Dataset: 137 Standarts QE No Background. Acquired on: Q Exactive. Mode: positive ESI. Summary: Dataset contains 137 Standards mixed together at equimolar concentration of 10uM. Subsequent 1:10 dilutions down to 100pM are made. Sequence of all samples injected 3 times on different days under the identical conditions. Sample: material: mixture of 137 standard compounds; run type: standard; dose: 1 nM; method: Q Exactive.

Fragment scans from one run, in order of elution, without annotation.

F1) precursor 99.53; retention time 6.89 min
78.9996	4
79.0548	6
81.0705	25
83.0861	10
88.0049	100
97.0101	31

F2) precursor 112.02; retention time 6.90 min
79.9972	3
88.0048	3
88.9530	7
89.0026	100
98.0079	41

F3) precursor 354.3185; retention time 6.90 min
75.0269	48
77.0060	49
79.0217	37
93.0372	52
95.0164	71
97.1017	18
117.0733	84
131.0890	100
147.0836	19
313.2935	24

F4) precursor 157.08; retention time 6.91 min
83.0862	82
93.0703	36
95.0865	60
97.0653	38
97.1018	75
111.0809	67
115.9644	100
121.1016	65
126.9554	34
139.1120	77

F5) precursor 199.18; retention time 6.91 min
83.0862	25
100.0763	79
111.1173	76
181.1603	5
199.1811	100

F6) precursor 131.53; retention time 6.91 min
86.0970	28
88.0049	100
90.9038	87
90.9483	5
97.0101	21
103.9561	8
108.9145	5
113.9640	19
115.9642	17
121.9665	73

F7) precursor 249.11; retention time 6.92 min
150.0677	23
161.0963	100
193.1232	9
249.1088	8

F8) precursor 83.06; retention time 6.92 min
75.8889	3
80.0348	4
83.0610	100

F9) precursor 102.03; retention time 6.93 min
79.0186	100
88.0237	23
90.0015	9
91.0006	7

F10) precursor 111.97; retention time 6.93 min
88.0049	6
88.9531	8
89.0026	100
97.0101	5
98.0078	40
111.9686	5

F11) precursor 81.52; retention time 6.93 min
79.0186	40
79.0549	100

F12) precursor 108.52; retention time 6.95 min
77.0018	31
79.0551	11
81.0342	11
81.0708	46
86.0071	100
91.0547	8
92.0580	6
94.0419	6

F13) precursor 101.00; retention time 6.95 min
83.0498	100
89.0026	60
90.0013	10
98.0077	14
99.0065	3

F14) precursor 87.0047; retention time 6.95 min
85.0073	15
87.0048	100

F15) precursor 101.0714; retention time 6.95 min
83.0498	100
83.0862	4
84.0896	4
89.0026	37
90.0014	14
98.0079	10
101.0716	37

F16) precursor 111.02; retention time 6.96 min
78.9995	4
87.0047	5
88.0049	100
97.0101	31

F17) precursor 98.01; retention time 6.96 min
77.9995	15
86.0070	4
87.0047	100
90.9484	9
96.0101	9

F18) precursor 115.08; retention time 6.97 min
79.0552	6
90.9485	3
91.9489	7
97.0289	5
97.0654	100

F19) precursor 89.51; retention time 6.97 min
75.4967	6
77.9995	29
87.0047	100
87.5062	3

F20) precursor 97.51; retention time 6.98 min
77.0018	25
79.0548	10
85.9311	5
86.0071	100
88.9530	5
90.9482	6

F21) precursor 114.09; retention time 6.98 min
79.0550	5
90.9483	76
91.0580	6
96.0814	5
108.9588	5
114.0918	100

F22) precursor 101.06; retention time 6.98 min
83.0499	100
84.0897	5
89.0026	34
90.0014	11
98.0077	13
101.0603	49

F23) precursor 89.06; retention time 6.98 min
77.9994	27
86.0072	4
87.0047	100

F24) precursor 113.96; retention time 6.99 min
79.0549	8
90.9483	100
96.0811	3
108.9588	6

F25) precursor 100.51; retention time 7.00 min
79.9975	7
83.0498	35
83.0861	37
89.0026	100
98.0078	33

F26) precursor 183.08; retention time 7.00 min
95.0861	7
105.0339	100
113.9640	43
131.9742	8
141.9586	17
155.9748	7
159.9690	7
177.9564	4
183.0806	32

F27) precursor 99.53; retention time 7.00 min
78.9996	6
79.0548	5
81.0705	26
83.0862	10
87.0048	3
88.0049	100
97.0101	38

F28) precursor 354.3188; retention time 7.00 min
75.0267	58
77.0060	63
79.0215	45
93.0371	65
95.0165	100
107.0527	26
117.0733	84
131.0888	98
147.0831	18
313.2915	30

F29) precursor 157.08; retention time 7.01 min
83.0862	27
97.0654	11
97.1017	26
111.0807	22
111.1171	11
115.9648	49
121.1014	12
139.0751	9
139.1121	42
157.0840	100

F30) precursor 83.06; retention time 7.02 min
75.1970	3
83.0610	100
